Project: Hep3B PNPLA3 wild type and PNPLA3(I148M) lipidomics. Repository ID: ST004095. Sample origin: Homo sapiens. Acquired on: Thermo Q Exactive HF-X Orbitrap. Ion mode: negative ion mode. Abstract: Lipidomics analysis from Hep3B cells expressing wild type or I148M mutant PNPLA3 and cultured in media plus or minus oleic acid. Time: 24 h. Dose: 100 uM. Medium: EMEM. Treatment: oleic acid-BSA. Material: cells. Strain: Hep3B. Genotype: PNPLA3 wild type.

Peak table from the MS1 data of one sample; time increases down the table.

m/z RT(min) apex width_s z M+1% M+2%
353.143 3.71 6.7e4 15 1 28 -
348.954 3.74 4.2e4 22 - - -
514.893 3.77 4.4e4 37 - - -
446.906 3.77 4.1e4 86 - - -
253.217 3.79 1.3e5 13 1 19 -
520.910 3.79 4.0e4 22 - - -
384.935 3.80 1.8e5 22 1 9 -
271.016 3.80 1.6e5 46 - - -
303.233 3.80 1.6e5 11 1 20 -
368.961 3.82 5.5e4 15 - - -
375.275 3.83 9.3e4 8 - - -
443.263 3.83 6.6e4 16 1 26 -
694.430 3.86 7.8e4 27 1 44 -
232.986 3.89 3.2e5 31 - - -
280.983 3.89 4.9e4 33 - - -
231.985 3.89 3.9e4 20 - - -
214.406 3.92 6.4e4 8 - - -
212.881 3.94 4.5e4 32 - - -
720.446 3.95 6.2e4 26 1 65 -
564.435 3.95 4.4e4 13 - - -
513.285 3.95 4.4e4 15 - - -
636.350 3.97 3.5e5 13 - - -
704.338 3.97 1.4e5 10 - - -
834.294 3.97 6.6e4 11 - - -
772.324 3.97 6.5e4 13 - - -
572.331 3.97 4.2e4 15 - - -
340.203 3.97 4.1e4 24 - - -
250.964 3.97 3.9e4 26 - - -
698.320 3.98 7.7e4 13 - - -
568.116 3.98 6.9e4 12 2 82 -
207.088 3.98 6.2e4 19 - - -
766.308 3.98 6.1e4 11 - - -
215.128 3.98 4.2e4 18 - - -
840.311 4.00 5.1e4 12 - - -
242.994 4.00 4.9e4 15 - - -
212.979 4.01 3.6e5 31 - - -
1091.725 4.01 9.0e4 8 1 85 -
315.254 4.01 4.4e4 9 - - -
262.075 4.01 4.2e4 14 - - -
333.095 4.01 4.0e4 9 - - -
637.353 4.03 1.1e5 13 - - -
283.265 4.03 8.0e4 13 - - -
407.169 4.03 5.0e4 17 - - -
705.341 4.03 4.8e4 11 - - -
902.282 4.03 4.2e4 12 - - -
429.283 4.04 1.6e5 9 - - -
455.282 4.04 1.2e5 13 1 25 -
264.934 4.04 6.7e4 26 - - -
616.284 4.04 6.1e4 6 - - -
1003.673 4.04 5.3e4 7 - - -
299.259 4.04 4.4e4 7 - - -
236.105 4.04 4.4e4 10 - - -
271.228 4.04 4.4e4 15 - - -
500.208 4.04 4.0e4 12 - - -
548.297 4.06 1.9e5 7 1 37 -
293.176 4.06 1.8e5 15 - - -
719.564 4.06 1.4e5 5 1 36 -
279.233 4.06 1.2e5 7 - - -
473.283 4.06 1.1e5 6 - - -
329.248 4.06 8.1e4 8 - - -
313.239 4.06 6.1e4 14 - - -
428.286 4.06 6.0e4 8 - - -
210.884 4.06 5.5e4 37 - - -
239.092 4.06 4.3e4 13 - - -
455.319 4.06 4.1e4 12 - - -
285.207 4.06 4.1e4 15 - - -
391.262 4.07 1.8e5 6 1 25 30
221.154 4.07 5.5e4 12 - - -
249.964 4.09 2.1e5 34 - - -
632.393 4.09 6.1e4 15 - - -
344.979 4.09 5.5e4 24 - - -
534.357 4.10 4.7e4 8 1 43 -
368.962 4.12 3.9e4 8 - - -
299.919 4.14 5.8e4 25 - - -
348.954 4.14 4.2e4 16 - - -
210.969 4.15 5.3e4 63 - - -
828.406 4.34 5.6e4 17 1 55 -
582.378 4.52 7.2e4 13 1 34 -
552.367 4.74 8.6e4 14 1 36 -
464.315 4.80 2.0e5 8 1 24 -
554.383 4.91 9.1e4 17 1 34 8
222.878 4.93 4.4e4 73 - - -
582.378 4.94 1.4e5 15 1 37 9
466.331 4.94 5.5e4 9 1 33 -
299.259 4.94 5.4e4 8 1 21 -
494.326 5.02 4.3e4 7 1 33 -
635.417 5.18 1.0e5 7 1 36 -
212.979 5.29 3.4e5 44 - - -
355.158 5.29 1.5e5 13 1 21 -
400.156 5.29 5.8e4 11 - - -
371.153 5.30 7.9e4 6 1 37 -
212.881 5.30 4.3e4 23 - - -
255.233 5.31 2.5e5 6 1 20 -
212.999 5.35 4.4e4 7 - - -
211.097 5.36 5.6e4 10 - - -
271.228 5.36 4.8e4 8 - - -
481.332 5.38 2.1e5 16 - - -
210.884 5.38 6.4e4 25 - - -
239.092 5.38 5.7e4 19 - - -
608.893 5.38 5.3e4 7 - - -
298.957 5.38 5.0e4 15 - - -
692.856 5.38 4.1e4 12 - - -
409.311 5.39 8.4e4 18 - - -
644.851 5.39 5.9e4 19 - - -
857.598 5.39 4.7e4 9 - - -
427.173 5.39 4.5e4 10 - - -
581.138 5.39 4.3e4 8 - - -
333.095 5.39 4.1e4 17 - - -
624.868 5.39 4.0e4 19 - - -
811.582 5.41 2.4e5 23 - - -
440.889 5.41 1.2e5 15 - - -
368.961 5.41 1.1e5 20 - - -
250.964 5.41 6.3e4 14 - - -
312.172 5.41 6.3e4 17 - - -
841.624 5.41 6.1e4 17 - - -
294.179 5.41 5.3e4 18 - - -
203.060 5.41 4.8e4 21 - - -
718.856 5.41 4.4e4 5 - - -
556.880 5.41 4.2e4 10 - - -
839.619 5.42 2.6e5 19 - - -
861.592 5.42 2.5e5 18 1 30 -
300.975 5.42 1.0e5 13 - - -
236.105 5.42 8.7e4 16 - - -
207.088 5.42 8.0e4 24 - - -
758.588 5.42 7.8e4 26 1 66 -
462.880 5.42 7.5e4 12 - - -
204.970 5.42 4.2e4 17 - - -
227.981 5.42 4.0e4 14 - - -
582.881 5.44 1.7e5 13 - - -
795.636 5.44 1.5e5 20 - - -
226.965 5.44 7.3e4 16 - - -
482.877 5.44 6.5e4 17 - - -
598.855 5.44 5.7e4 12 - - -
297.243 5.44 5.0e4 12 - - -
243.160 5.44 4.7e4 16 - - -
656.886 5.44 3.9e4 9 - - -
424.911 5.45 8.0e4 14 - - -
588.898 5.45 6.5e4 16 - - -
489.278 5.45 6.0e4 7 - - -
779.530 5.45 5.7e4 14 - - -
329.233 5.45 4.7e4 17 - - -
285.207 5.45 4.4e4 18 - - -
473.282 5.47 2.1e5 16 1 31 -
264.934 5.47 1.9e5 15 - - -
294.950 5.47 1.9e5 13 - - -
349.236 5.47 1.8e5 9 - - -
214.406 5.47 1.4e5 16 - - -
299.919 5.47 1.1e5 10 - - -
760.586 5.47 1.0e5 9 - - -
288.936 5.47 8.4e4 15 - - -
761.603 5.47 7.2e4 8 - - -
492.899 5.47 6.8e4 15 - - -
311.223 5.47 6.6e4 12 - - -
466.900 5.47 5.9e4 16 - - -
723.626 5.47 5.7e4 15 - - -
602.875 5.47 5.4e4 13 - - -
791.614 5.47 5.0e4 19 - - -
269.212 5.47 4.9e4 31 - - -
297.162 5.47 4.6e4 15 - - -
456.129 5.47 4.4e4 4 - - -
563.504 5.48 3.9e5 9 1 40 -
311.169 5.48 3.2e5 14 - - -
293.176 5.48 3.1e5 16 - - -
271.016 5.48 2.8e5 16 - - -
325.184 5.48 2.6e5 15 1 23 -
514.893 5.48 2.5e5 14 - - -
743.595 5.48 2.3e5 16 1 52 -
231.931 5.48 2.1e5 13 - - -
662.422 5.48 1.9e5 6 - - -
452.923 5.48 1.7e5 16 - - -
840.622 5.48 1.6e5 18 - - -
339.200 5.48 1.5e5 18 - - -
520.910 5.48 1.3e5 18 - - -
297.153 5.48 1.3e5 14 - - -
517.149 5.48 1.1e5 8 - - -
417.224 5.48 1.0e5 8 - - -
533.143 5.48 9.5e4 11 - - -
459.129 5.48 8.9e4 6 - - -
585.487 5.48 8.6e4 10 - - -
394.892 5.48 7.8e4 15 - - -
1081.784 5.48 7.2e4 5 - - -
650.868 5.48 6.9e4 14 - - -
229.144 5.48 6.6e4 6 - - -
365.179 5.48 5.8e4 6 - - -
283.192 5.48 4.7e4 16 - - -
379.179 5.48 4.7e4 9 - - -
366.226 5.48 4.6e4 11 - - -
242.176 5.48 4.0e4 20 - - -
316.948 5.50 3.6e5 14 - - -
378.918 5.50 3.2e5 13 - - -
446.906 5.50 2.9e5 14 - - -
242.943 5.50 2.5e5 16 - - -
310.931 5.50 2.5e5 14 - - -
304.914 5.50 1.7e5 14 - - -
426.172 5.50 1.6e5 14 - - -
715.613 5.50 1.5e5 11 1 49 35
508.876 5.50 1.2e5 14 - - -
372.901 5.50 1.2e5 13 - - -
362.942 5.50 1.1e5 7 - - -
482.336 5.50 9.7e4 14 - - -
221.154 5.50 9.0e4 16 - - -
550.864 5.50 8.9e4 13 - - -
829.592 5.50 7.7e4 16 1 68 -
498.918 5.50 7.4e4 15 - - -
766.621 5.50 7.3e4 16 - - -
430.930 5.50 7.1e4 11 - - -
536.884 5.50 7.0e4 12 - - -
981.860 5.50 6.8e4 8 - - -
530.867 5.50 6.7e4 15 - - -
534.887 5.50 6.6e4 14 - - -
566.905 5.50 6.6e4 16 - - -
411.207 5.50 6.5e4 8 - - -
436.949 5.50 5.7e4 15 - - -
332.922 5.50 5.5e4 7 - - -
407.169 5.50 5.0e4 22 - - -
527.338 5.50 4.8e4 11 - - -
262.075 5.50 4.8e4 19 - - -
556.880 5.50 4.7e4 6 - - -
257.176 5.50 4.6e4 14 - - -
231.985 5.50 4.6e4 15 - - -
395.174 5.50 4.0e4 4 - - -
357.280 5.51 2.0e5 7 - - -
812.586 5.51 1.3e5 18 - - -
576.863 5.51 1.0e5 16 - - -
560.887 5.51 7.5e4 15 - - -
618.851 5.51 7.2e4 16 - - -
348.954 5.51 6.4e4 19 - - -
313.238 5.51 6.4e4 16 - - -
265.148 5.51 5.8e4 15 - - -
686.839 5.51 5.7e4 9 - - -
400.909 5.51 4.7e4 18 - - -
248.889 5.51 4.1e4 17 - - -
462.322 5.53 5.8e4 14 - - -
315.254 5.53 4.7e4 18 - - -
274.977 5.53 4.6e4 10 - - -
344.979 5.55 4.6e4 27 - - -
210.969 5.87 4.4e4 91 - - -
533.292 5.95 6.8e4 6 1 30 -
601.280 5.95 4.4e4 6 1 33 -
622.409 6.00 7.8e4 15 1 45 -
596.393 6.06 1.1e5 16 1 37 8
534.357 6.08 2.2e5 8 1 28 -
508.341 6.11 1.3e5 7 1 31 -
735.582 6.20 2.1e5 26 - - -
742.632 6.20 1.3e5 29 1 47 -
795.636 6.20 6.0e4 14 - - -
811.582 6.21 8.5e4 22 1 49 -
737.581 6.21 8.4e4 17 1 43 -
760.586 6.21 4.6e4 20 1 42 -
839.619 6.23 8.7e4 16 1 58 24
859.588 6.24 2.9e5 16 1 67 26
715.613 6.26 7.3e4 18 - - -
793.629 6.27 3.5e5 18 1 50 -
446.377 6.27 7.7e4 9 1 41 -
835.513 6.37 5.9e4 21 1 48 20
214.402 6.49 4.1e4 20 - - -
580.399 6.73 3.9e4 13 - - -
494.362 6.79 1.0e5 11 1 30 -
431.317 6.79 4.0e4 6 - - -
327.290 6.82 4.3e4 6 - - -
582.414 6.88 7.3e4 14 1 33 -
839.487 7.01 2.4e5 6 1 52 22
1043.051 7.04 5.3e4 26 - - -
214.405 7.07 4.9e4 11 - - -
842.631 7.09 7.7e4 9 1 29 -
816.607 7.10 8.2e4 10 - - -
862.594 7.10 4.9e4 10 - - -
440.889 7.10 4.1e4 9 - - -
815.487 7.12 1.6e5 6 1 46 -
715.613 7.12 1.1e5 24 - - -
409.205 7.12 7.3e4 9 - - -
760.586 7.12 5.5e4 16 1 44 -
717.612 7.12 4.7e4 11 - - -
773.642 7.12 4.6e4 34 1 65 -
742.632 7.13 2.3e5 9 1 41 12
811.582 7.13 1.8e5 11 1 56 -
378.918 7.13 1.4e5 10 - - -
310.931 7.13 9.8e4 12 - - -
446.906 7.13 9.0e4 12 - - -
514.893 7.13 8.5e4 11 - - -
383.189 7.13 7.6e4 10 - - -
362.942 7.13 5.9e4 6 - - -
207.088 7.13 5.9e4 9 - - -
214.402 7.13 5.8e4 12 - - -
887.619 7.13 4.1e4 7 - - -
735.582 7.15 2.8e5 74 1 52 41
283.264 7.15 1.3e5 5 1 21 -
520.910 7.15 1.3e5 12 - - -
316.948 7.15 1.3e5 12 - - -
473.282 7.15 9.7e4 6 1 32 -
368.961 7.15 7.6e4 11 - - -
743.595 7.15 7.4e4 46 1 60 -
481.332 7.15 7.2e4 8 - - -
582.880 7.15 6.5e4 11 - - -
588.898 7.15 5.9e4 11 - - -
857.572 7.15 5.8e4 10 - - -
758.588 7.15 4.9e4 13 - - -
829.592 7.15 4.9e4 9 1 55 -
508.876 7.15 4.3e4 10 - - -
576.864 7.15 4.3e4 9 - - -
309.280 7.16 3.0e5 6 1 27 -
839.619 7.16 2.6e5 9 1 63 65
789.529 7.16 2.4e5 7 1 56 15
452.923 7.16 8.3e4 10 - - -
425.200 7.16 6.6e4 6 - - -
264.934 7.16 6.6e4 11 - - -
300.975 7.16 5.7e4 11 - - -
399.184 7.16 5.5e4 6 - - -
304.914 7.16 5.1e4 13 - - -
661.440 7.16 4.5e4 4 - - -
232.986 7.18 1.6e5 18 - - -
294.950 7.18 1.0e5 13 - - -
716.616 7.18 5.1e4 11 - - -
593.406 7.29 1.3e5 8 1 35 -
691.504 7.33 6.6e4 12 - - -
661.439 7.33 4.3e4 6 1 37 -
409.311 7.36 8.8e4 17 1 28 -
1045.066 7.38 4.8e4 16 - - -
1123.037 7.38 3.9e4 16 - - -
765.472 7.41 1.7e5 7 1 43 -
773.641 7.41 4.9e4 15 - - -
803.198 7.42 5.8e4 5 - - -
804.198 7.44 4.9e4 4 1 63 -
1143.044 7.44 4.1e4 27 - - -
223.028 7.44 3.9e4 6 - - -
871.184 7.46 4.6e4 5 - - -
212.910 7.50 2.1e5 103 - - -
841.628 7.50 1.3e5 8 1 49 -
1001.477 7.50 9.6e4 5 1 50 -
214.401 7.50 8.4e4 10 - - -
348.954 7.50 6.3e4 23 - - -
1069.464 7.50 5.0e4 7 1 73 -
995.460 7.50 4.7e4 7 - - -
297.059 7.50 4.4e4 20 - - -
815.604 7.52 2.7e5 11 1 25 -
933.490 7.52 2.7e5 5 1 48 15
1063.446 7.52 4.2e4 5 - - -
766.524 7.53 5.2e4 8 - - -
650.440 7.55 1.3e5 11 1 33 -
562.388 7.59 3.1e5 6 1 32 -
717.519 7.61 2.0e5 12 1 49 13
858.549 7.70 4.1e4 8 - - -
859.475 7.72 4.5e4 14 - - -
536.372 7.75 1.8e5 6 1 27 -
1211.031 7.75 3.9e4 37 1 46 -
717.472 7.85 1.4e5 18 1 42 -
885.490 7.92 4.8e4 6 - - -
843.518 7.95 1.8e5 7 1 53 17
767.487 7.99 8.5e4 18 1 50 -
652.435 8.03 4.0e4 5 1 33 -
764.509 8.06 4.0e4 12 1 44 -
705.519 8.13 1.4e5 13 1 48 10
743.488 8.15 2.2e5 26 1 42 12
901.545 8.18 4.5e4 5 1 64 -
837.529 8.22 5.1e4 9 1 74 26
829.488 8.24 6.5e4 5 1 47 -
721.486 8.24 4.0e4 16 - - -
805.503 8.27 3.9e5 6 1 47 13
866.555 8.27 4.5e4 13 - - -
842.556 8.29 1.1e5 19 1 50 -
843.519 8.30 3.3e5 13 1 60 -
820.520 8.32 6.8e4 6 - - -
766.525 8.32 5.6e4 10 1 46 -
212.964 8.34 4.5e4 82 - - -
229.905 8.34 4.0e4 83 - - -
754.503 8.36 5.0e4 11 - - -
735.531 8.38 5.8e4 8 1 42 -
868.570 8.39 7.8e4 26 1 39 -
763.561 8.41 1.2e5 16 1 55 -
690.451 8.41 9.0e4 6 - - -
214.403 8.41 4.9e4 11 - - -
861.490 8.41 4.3e4 7 - - -
855.503 8.42 1.7e5 6 1 51 19
691.455 8.42 1.0e5 14 1 40 -
820.571 8.42 8.0e4 15 1 54 -
300.096 8.44 1.7e5 87 - - -
1082.648 8.44 4.5e4 6 1 59 -
1269.732 8.47 6.9e4 7 1 72 23
732.539 8.47 3.9e4 19 - - -
780.519 8.48 9.7e4 13 1 56 -
731.489 8.51 7.0e4 15 1 53 -
804.518 8.51 5.7e4 10 1 54 -
731.535 8.53 8.5e4 22 - - -
520.377 8.54 1.7e5 10 1 32 -
855.503 8.54 1.4e5 5 - - -
1040.637 8.56 1.4e5 7 1 56 23
678.451 8.56 7.7e4 7 1 38 -
920.596 8.56 7.4e4 7 1 75 -
355.322 8.56 5.9e4 6 1 21 -
945.203 8.56 4.4e4 5 1 67 -
764.499 8.57 6.7e4 5 1 37 -
761.546 8.62 3.0e5 9 1 45 -
329.033 8.62 1.8e5 102 - - -
708.461 8.65 2.3e5 7 1 50 12
805.487 8.65 1.4e5 6 1 55 -
222.878 8.70 1.3e5 134 - - -
1370.779 8.70 9.2e4 6 1 78 -
693.471 8.70 5.7e4 7 - - -
228.905 8.71 3.9e5 102 - - -
869.534 8.71 3.4e5 6 1 49 18
